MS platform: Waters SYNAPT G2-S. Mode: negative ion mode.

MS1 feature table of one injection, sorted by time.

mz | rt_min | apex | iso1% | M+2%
489.211 | 13.44 | 4.1e2 | - | -
136.863 | 13.44 | 3.5e2 | - | -
339.199 | 13.44 | 3.4e2 | - | -
149.994 | 13.50 | 1.1e3 | - | -
268.868 | 13.50 | 6.3e2 | - | -
114.934 | 13.50 | 5.6e2 | - | -
274.858 | 13.50 | 4.0e2 | - | -
229.874 | 13.58 | 1.3e3 | - | -
238.077 | 13.58 | 1.3e3 | - | -
251.012 | 13.58 | 1.2e3 | - | -
280.621 | 13.58 | 9.9e2 | - | -
184.876 | 13.58 | 9.9e2 | - | -
173.871 | 13.58 | 9.5e2 | - | -
244.003 | 13.58 | 8.6e2 | - | -
137.899 | 13.58 | 7.8e2 | - | -
168.989 | 13.58 | 6.6e2 | - | -
231.871 | 13.58 | 5.1e2 | - | -
258.020 | 13.58 | 4.9e2 | - | -
227.893 | 13.58 | 4.5e2 | - | -
407.814 | 13.58 | 4.0e2 | - | -
339.827 | 13.58 | 3.7e2 | - | -
378.777 | 13.58 | 3.4e2 | - | -
187.881 | 13.58 | 3.1e2 | - | -
225.897 | 13.63 | 1.3e3 | - | -
217.863 | 13.63 | 1.3e3 | - | -
143.935 | 13.63 | 1.2e3 | - | -
218.868 | 13.63 | 1.1e3 | - | -
323.855 | 13.63 | 8.9e2 | - | -
482.811 | 13.63 | 8.5e2 | - | -
233.930 | 13.63 | 7.5e2 | - | -
246.074 | 13.63 | 7.3e2 | - | -
240.910 | 13.63 | 7.2e2 | - | -
225.060 | 13.63 | 5.5e2 | - | -
191.935 | 13.63 | 5.1e2 | - | -
162.933 | 13.63 | 4.8e2 | - | -
392.778 | 13.63 | 4.0e2 | - | -
346.802 | 13.63 | 3.8e2 | - | -
618.785 | 13.63 | 3.7e2 | - | -
290.884 | 13.63 | 3.6e2 | - | -
106.004 | 13.63 | 3.5e2 | - | -
436.815 | 13.63 | 3.2e2 | - | -
186.877 | 13.63 | 2.8e2 | - | -
307.855 | 13.71 | 1.3e3 | 29 | -
488.827 | 13.71 | 1.2e3 | 24 | -
263.865 | 13.71 | 1.0e3 | - | -
350.857 | 13.71 | 9.8e2 | - | -
117.936 | 13.71 | 7.7e2 | - | -
241.904 | 13.71 | 6.9e2 | - | -
463.768 | 13.71 | 5.4e2 | - | -
433.871 | 13.71 | 4.3e2 | - | -
250.840 | 13.71 | 3.9e2 | - | -
354.834 | 13.71 | 3.8e2 | - | -
495.737 | 13.71 | 3.6e2 | - | -
595.698 | 13.71 | 3.2e2 | - | -
776.633 | 13.71 | 3.2e2 | - | -
162.984 | 13.71 | 2.8e2 | - | -
576.755 | 13.71 | 2.7e2 | - | -
148.900 | 13.71 | 2.5e2 | - | -
660.713 | 13.71 | 2.3e2 | - | -
473.755 | 13.71 | 2.2e2 | - | -
199.941 | 13.71 | 2.1e2 | - | -
443.826 | 13.71 | 2.1e2 | - | -
375.840 | 13.71 | 2.0e2 | - | -
422.820 | 13.71 | 2.0e2 | - | -
240.904 | 13.77 | 1.3e3 | - | -
294.830 | 13.77 | 8.4e2 | - | -
163.941 | 13.77 | 8.3e2 | - | -
395.780 | 13.77 | 7.8e2 | - | -
161.926 | 13.77 | 7.2e2 | - | -
206.973 | 13.77 | 6.5e2 | - | -
605.756 | 13.77 | 6.3e2 | - | -
196.912 | 13.77 | 6.1e2 | - | -
241.898 | 13.77 | 5.8e2 | - | -
211.908 | 13.77 | 5.7e2 | - | -
418.844 | 13.77 | 5.3e2 | - | -
537.766 | 13.77 | 4.3e2 | - | -
260.863 | 13.77 | 4.0e2 | - | -
388.801 | 13.77 | 3.8e2 | - | -
550.798 | 13.77 | 3.4e2 | - | -
427.753 | 13.77 | 3.1e2 | - | -
456.788 | 13.77 | 2.7e2 | - | -
330.845 | 13.77 | 2.6e2 | - | -
149.928 | 13.77 | 2.6e2 | - | -
531.754 | 13.77 | 2.4e2 | - | -
452.811 | 13.77 | 2.4e2 | - | -
197.902 | 13.77 | 2.4e2 | - | -
591.715 | 13.77 | 2.4e2 | - | -
492.804 | 13.83 | 1.2e3 | - | -
149.907 | 13.83 | 9.7e2 | - | -
278.853 | 13.83 | 6.9e2 | - | -
556.813 | 13.83 | 5.4e2 | 37 | -
297.898 | 13.83 | 4.7e2 | - | -
285.907 | 13.83 | 4.6e2 | - | -
469.785 | 13.83 | 3.4e2 | - | -
478.771 | 13.83 | 3.3e2 | - | -
574.760 | 13.83 | 3.3e2 | - | -
190.874 | 13.83 | 3.1e2 | - | -
193.917 | 13.83 | 3.0e2 | - | -
486.789 | 13.83 | 2.8e2 | - | -
303.913 | 13.83 | 2.7e2 | - | -
514.785 | 13.83 | 1.9e2 | - | -
371.900 | 13.91 | 8.7e2 | - | -
237.907 | 13.91 | 7.2e2 | - | -
237.928 | 13.91 | 3.6e2 | - | -
459.828 | 13.91 | 3.1e2 | - | -
582.774 | 13.91 | 3.0e2 | - | -
624.801 | 13.91 | 2.6e2 | - | -
279.859 | 13.96 | 4.4e2 | - | -
459.832 | 13.96 | 4.0e2 | - | -
379.818 | 13.96 | 2.5e2 | - | -
205.935 | 13.96 | 2.5e2 | - | -
438.784 | 13.96 | 2.4e2 | - | -
114.989 | 13.96 | 1.8e2 | - | -
331.842 | 13.96 | 1.6e2 | - | -
439.887 | 14.04 | 4.8e2 | 34 | -
428.794 | 14.04 | 4.0e2 | - | -
560.790 | 14.04 | 3.0e2 | - | -
410.784 | 14.04 | 2.6e2 | - | -
575.759 | 14.04 | 2.5e2 | - | -
446.904 | 14.04 | 2.1e2 | - | -
369.904 | 14.04 | 1.6e2 | - | -
533.833 | 14.10 | 3.8e2 | - | -
227.885 | 14.10 | 3.8e2 | - | -
321.856 | 14.10 | 2.8e2 | - | -
212.002 | 14.10 | 2.1e2 | - | -
475.801 | 14.10 | 1.6e2 | - | -
261.888 | 14.10 | 1.6e2 | - | -
426.820 | 14.10 | 1.4e2 | - | -
245.877 | 14.10 | 1.4e2 | - | -
392.845 | 14.10 | 1.2e2 | - | -
475.835 | 14.18 | 5.4e2 | - | -
241.884 | 14.18 | 5.4e2 | - | -
427.857 | 14.18 | 4.7e2 | - | -
234.872 | 14.18 | 1.9e2 | - | -
322.908 | 14.18 | 1.7e2 | - | -
274.886 | 14.18 | 1.4e2 | - | -
176.960 | 14.23 | 1.5e2 | - | -
322.885 | 14.23 | 1.0e2 | - | -
520.906 | 14.29 | 3.3e2 | - | -
197.910 | 14.29 | 2.0e2 | - | -
669.806 | 14.29 | 2.0e2 | - | -
377.856 | 14.29 | 1.7e2 | - | -
339.913 | 14.29 | 1.3e2 | - | -
391.821 | 14.29 | 1.0e2 | - | -
191.019 | 14.37 | 1.8e2 | - | -
245.860 | 14.43 | 3.6e2 | - | -
390.899 | 14.43 | 1.8e2 | - | -
180.924 | 14.50 | 1.3e2 | - | -
166.910 | 14.56 | 3.8e2 | - | -
332.841 | 14.64 | 8.4e1 | - | -
